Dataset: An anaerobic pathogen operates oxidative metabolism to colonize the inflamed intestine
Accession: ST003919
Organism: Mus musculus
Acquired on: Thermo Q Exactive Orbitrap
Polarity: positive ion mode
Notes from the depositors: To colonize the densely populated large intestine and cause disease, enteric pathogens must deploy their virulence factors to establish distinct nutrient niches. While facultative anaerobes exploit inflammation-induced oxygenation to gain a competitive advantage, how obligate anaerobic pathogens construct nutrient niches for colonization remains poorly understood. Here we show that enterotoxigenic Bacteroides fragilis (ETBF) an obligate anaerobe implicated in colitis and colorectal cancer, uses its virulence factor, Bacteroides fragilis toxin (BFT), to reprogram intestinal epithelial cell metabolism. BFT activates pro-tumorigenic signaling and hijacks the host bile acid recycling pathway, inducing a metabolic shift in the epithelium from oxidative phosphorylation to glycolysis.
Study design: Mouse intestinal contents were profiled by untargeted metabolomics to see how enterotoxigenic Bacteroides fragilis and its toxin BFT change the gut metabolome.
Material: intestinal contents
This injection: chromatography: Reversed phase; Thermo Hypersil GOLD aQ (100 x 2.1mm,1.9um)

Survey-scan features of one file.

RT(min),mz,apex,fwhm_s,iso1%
0.95,238.155,2.0e6,3,17
0.95,215.088,1.1e6,3,17
0.96,112.087,3.8e6,7,-
0.96,266.928,8.2e5,2,-
0.96,268.961,8.1e5,2,28
0.96,174.160,7.8e5,6,-
0.96,177.996,9.9e5,3,14
0.96,291.976,9.4e5,2,25
0.97,318.937,1.5e6,2,28
0.97,386.925,1.1e6,2,18
0.97,334.915,9.2e5,2,-
0.97,189.171,9.0e5,6,-
0.97,454.912,7.9e5,2,23
0.97,204.957,4.9e6,3,12
0.97,272.944,4.4e6,3,13
0.97,288.918,2.1e6,3,-
0.97,220.935,1.7e6,3,-
0.97,152.947,9.0e5,3,-
0.97,220.931,7.6e5,2,-
0.98,340.932,2.5e6,2,-
0.98,408.919,1.8e6,2,17
0.98,424.893,1.4e6,3,15
0.98,476.907,1.3e6,2,18
0.98,544.894,1.1e6,2,16
0.98,288.922,9.7e5,3,-
0.98,82.027,8.9e5,5,-
0.98,356.905,1.4e6,2,-
0.98,232.908,1.1e6,2,-
0.98,161.129,1.1e6,6,-
0.98,142.939,1.0e6,2,-
0.98,492.881,1.0e6,3,-
0.98,560.869,8.2e5,3,-
0.99,169.095,3.9e6,3,7
0.99,191.077,3.3e6,3,7
0.99,164.921,2.1e6,2,-
0.99,180.895,1.5e6,2,-
0.99,259.064,1.3e6,3,-
0.99,248.882,9.5e5,2,-
0.99,316.869,9.4e5,2,-
0.99,300.895,8.3e5,2,-
0.99,384.857,7.9e5,2,-
0.99,368.883,7.3e5,2,-
0.99,327.052,1.6e6,3,-
0.99,207.051,1.3e6,3,-
0.99,395.039,7.3e5,3,-
1.00,498.901,3.3e6,3,8
1.00,582.863,2.6e6,3,-
1.00,566.889,2.2e6,3,-
1.00,650.850,1.9e6,3,11
1.00,718.838,1.5e6,3,-
1.00,634.876,1.3e6,3,-
1.00,702.864,9.5e5,3,-
1.00,786.825,8.9e5,3,-
1.00,343.026,8.4e5,3,-
1.00,430.914,5.4e6,3,7
1.00,514.875,4.0e6,3,8
1.00,734.812,1.2e6,3,-
1.00,802.799,8.5e5,3,-
1.01,362.926,7.0e6,3,-
1.01,106.951,5.0e6,3,-
1.01,326.887,3.5e6,3,-
1.01,462.862,3.5e6,3,6
1.01,666.824,1.3e6,3,12
1.01,124.923,8.9e5,3,-
1.01,378.900,8.6e6,3,6
1.01,258.900,8.4e6,3,3
1.01,310.913,7.9e6,3,5
1.01,446.888,7.0e6,3,6
1.01,122.925,6.2e6,3,-
1.01,294.939,6.1e6,3,6
1.01,394.874,4.6e6,3,6
1.01,174.938,4.6e6,3,-
1.01,197.101,3.5e6,4,7
1.01,189.160,3.1e6,4,12
1.01,219.083,2.7e6,3,-
1.01,530.849,2.4e6,3,9
1.01,190.912,2.4e6,3,-
1.01,598.837,1.7e6,3,11
1.01,213.075,1.6e6,4,-
1.01,478.836,1.3e6,3,-
1.01,410.848,1.2e6,3,-
1.01,546.823,8.8e5,3,-
1.01,614.810,7.4e5,3,-
1.01,215.150,7.3e5,4,-
1.01,352.898,1.5e6,2,-
1.01,420.885,1.4e6,2,-
1.01,235.057,1.3e6,3,-
1.01,199.991,9.5e5,3,-
1.01,572.834,8.3e5,2,-
1.01,267.978,8.1e5,3,-
1.01,196.048,7.5e5,2,-
1.02,156.150,5.1e6,2,9
1.02,436.859,1.8e6,2,-
1.02,171.149,1.4e6,2,-
1.02,218.920,1.4e6,2,-
1.02,260.197,1.3e6,2,-
1.02,300.884,1.3e6,2,-
1.02,210.158,1.2e6,2,-
1.02,218.043,1.0e6,3,-
1.02,268.163,8.7e5,4,-
1.02,488.873,8.5e5,2,-
1.02,342.861,8.4e5,3,-
1.02,588.808,7.6e5,2,-
1.02,370.869,7.3e5,2,-
1.02,189.179,6.6e6,2,5
1.02,370.231,5.2e6,1,17
1.02,232.897,4.9e6,2,-
1.02,216.923,4.6e6,2,-
1.02,288.228,3.2e6,2,13
1.02,170.604,3.2e6,1,-
1.02,80.948,2.5e6,2,-
1.02,96.922,2.4e6,2,-
1.02,368.872,2.2e6,2,-
1.02,112.896,2.1e6,2,-
1.02,248.871,2.0e6,2,-
1.02,274.873,1.8e6,3,-
1.02,324.226,1.7e6,1,-
1.02,234.894,1.5e6,2,-
1.02,384.845,1.3e6,2,-
1.02,504.846,1.2e6,2,-
1.02,452.833,1.2e6,2,-
1.02,264.845,1.0e6,2,-
1.02,82.945,1.0e6,2,-
1.02,284.910,9.6e5,2,-
1.02,520.821,9.0e5,2,-
1.02,98.919,8.9e5,2,-
1.02,167.118,8.0e5,2,-
1.02,283.952,7.9e5,2,-
1.02,187.144,7.8e5,3,-
1.02,250.868,7.5e5,2,-
1.02,438.856,7.5e5,2,-
1.03,243.170,1.7e6,1,-
1.03,122.071,1.3e6,2,-
1.03,185.960,1.2e6,3,-
1.03,152.124,1.1e6,2,-
1.03,202.069,9.6e5,5,-
1.03,417.969,9.1e5,2,-
1.03,190.098,8.6e5,2,-
1.03,433.943,8.5e5,2,-
1.03,230.186,7.9e5,2,-
1.03,242.186,7.9e5,2,-
1.03,501.930,7.8e5,1,-
1.03,272.197,7.8e5,2,-
1.03,247.165,7.7e5,2,-
1.03,281.994,2.3e6,2,-
1.03,297.968,1.7e6,2,-
1.03,200.176,1.5e6,2,-
1.03,365.955,1.2e6,2,-
1.03,349.981,1.2e6,2,-
1.03,181.134,1.1e6,2,-
1.04,219.027,6.3e6,2,7
1.04,207.998,4.4e6,2,-
1.04,214.006,4.0e6,2,5
1.04,229.980,2.6e6,2,-
1.04,236.149,1.9e6,2,-
1.04,221.042,1.1e6,2,-
1.04,193.983,9.0e5,3,-
1.04,245.954,7.8e5,2,-
1.04,164.030,7.8e5,2,-
1.04,271.965,7.2e5,2,-
1.04,152.022,5.1e6,1,-
1.04,169.986,2.6e6,2,-
1.04,178.009,2.3e6,3,-
1.04,74.096,1.5e6,2,-
1.04,383.041,1.5e6,1,-
1.04,249.037,1.4e6,2,-
1.04,116.107,1.3e6,2,-
1.04,236.176,1.1e6,1,-
1.04,377.033,9.7e5,1,-
1.04,339.021,7.8e5,1,-
1.04,399.015,7.7e5,1,-
1.04,169.097,7.4e5,3,-
1.04,246.181,8.4e6,3,12
1.04,136.048,7.3e6,2,-
1.04,186.016,3.4e6,2,-
1.04,205.068,2.6e6,2,-
1.04,144.618,2.2e6,3,-
1.04,132.113,2.0e6,2,-
1.04,399.144,1.9e6,1,-
1.04,156.027,1.9e6,2,-
1.04,169.059,1.8e6,2,-
1.04,361.059,1.8e6,1,-
1.04,198.085,1.8e6,1,-
1.04,155.043,1.6e6,2,-
1.04,339.078,1.6e6,1,-
1.04,76.076,1.5e6,2,-
1.04,214.059,1.2e6,1,-
1.04,328.187,1.1e6,3,-
1.04,145.097,1.1e6,2,-
1.04,133.060,1.1e6,2,-
1.04,185.032,9.6e5,1,-
1.04,152.629,9.2e5,2,-
1.04,347.044,8.0e5,1,-
1.04,381.079,7.9e5,3,-
1.04,225.146,7.5e5,2,-
1.05,319.161,6.7e6,2,12
1.05,329.218,3.6e6,2,15
1.05,274.187,3.3e6,2,14
1.05,504.180,2.5e6,2,-
1.05,233.063,2.3e6,2,-
